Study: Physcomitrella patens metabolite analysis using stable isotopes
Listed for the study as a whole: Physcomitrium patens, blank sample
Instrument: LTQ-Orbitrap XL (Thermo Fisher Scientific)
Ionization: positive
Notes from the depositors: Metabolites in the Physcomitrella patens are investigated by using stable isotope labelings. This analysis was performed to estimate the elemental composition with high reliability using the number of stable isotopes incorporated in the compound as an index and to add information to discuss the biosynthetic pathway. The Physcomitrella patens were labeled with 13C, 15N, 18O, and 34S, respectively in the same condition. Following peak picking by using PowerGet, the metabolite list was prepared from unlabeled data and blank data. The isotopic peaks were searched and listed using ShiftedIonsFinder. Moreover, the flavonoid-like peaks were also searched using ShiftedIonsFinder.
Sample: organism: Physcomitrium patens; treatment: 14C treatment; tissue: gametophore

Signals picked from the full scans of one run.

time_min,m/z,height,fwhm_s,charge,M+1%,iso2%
15.12,360.741,4.6e5,7,-,-,-
15.12,221.121,4.1e5,16,-,-,-
15.12,930.420,3.8e5,6,1,89,62
15.12,693.291,3.1e5,10,-,-,-
15.12,694.295,3.0e5,7,-,-,-
15.12,282.245,2.9e5,15,-,-,-
15.12,308.212,2.8e5,12,-,-,-
15.12,695.298,2.7e5,7,1,52,-
15.12,464.195,2.5e5,16,1,50,-
15.12,692.287,2.3e5,7,-,-,-
15.12,194.639,2.2e5,7,-,-,-
15.12,387.188,1.9e5,17,-,-,-
15.12,765.342,1.5e5,6,-,-,-
15.12,763.334,1.4e5,6,-,-,-
15.14,121.084,1.0e6,6,-,-,-
15.14,553.270,4.2e5,6,1,43,17
15.14,929.417,3.6e5,6,-,-,-
15.14,614.413,2.7e5,13,-,-,-
15.14,615.416,2.6e5,10,-,-,-
15.14,616.419,2.5e5,12,1,64,-
15.14,280.229,2.4e5,7,-,-,-
15.14,309.215,1.9e5,10,-,-,-
15.14,212.167,1.8e5,16,-,-,-
15.14,578.512,1.7e5,12,-,-,-
15.14,578.416,1.4e5,36,-,-,-
15.17,443.194,9.8e5,9,-,-,-
15.17,280.238,9.6e5,16,-,-,-
15.17,235.180,8.9e5,19,-,-,-
15.17,253.210,6.8e5,15,-,-,-
15.17,346.335,6.6e5,15,1,28,10
15.17,407.248,5.0e5,10,-,-,-
15.17,444.197,4.9e5,9,-,-,-
15.17,281.242,4.2e5,15,-,-,-
15.17,198.193,3.1e5,15,-,-,-
15.17,253.702,3.1e5,7,-,-,-
15.17,199.163,3.0e5,6,-,-,-
15.17,445.200,2.9e5,7,-,-,-
15.17,252.699,2.8e5,7,-,-,-
15.17,172.106,2.8e5,9,-,-,-
15.17,253.201,2.7e5,10,-,-,-
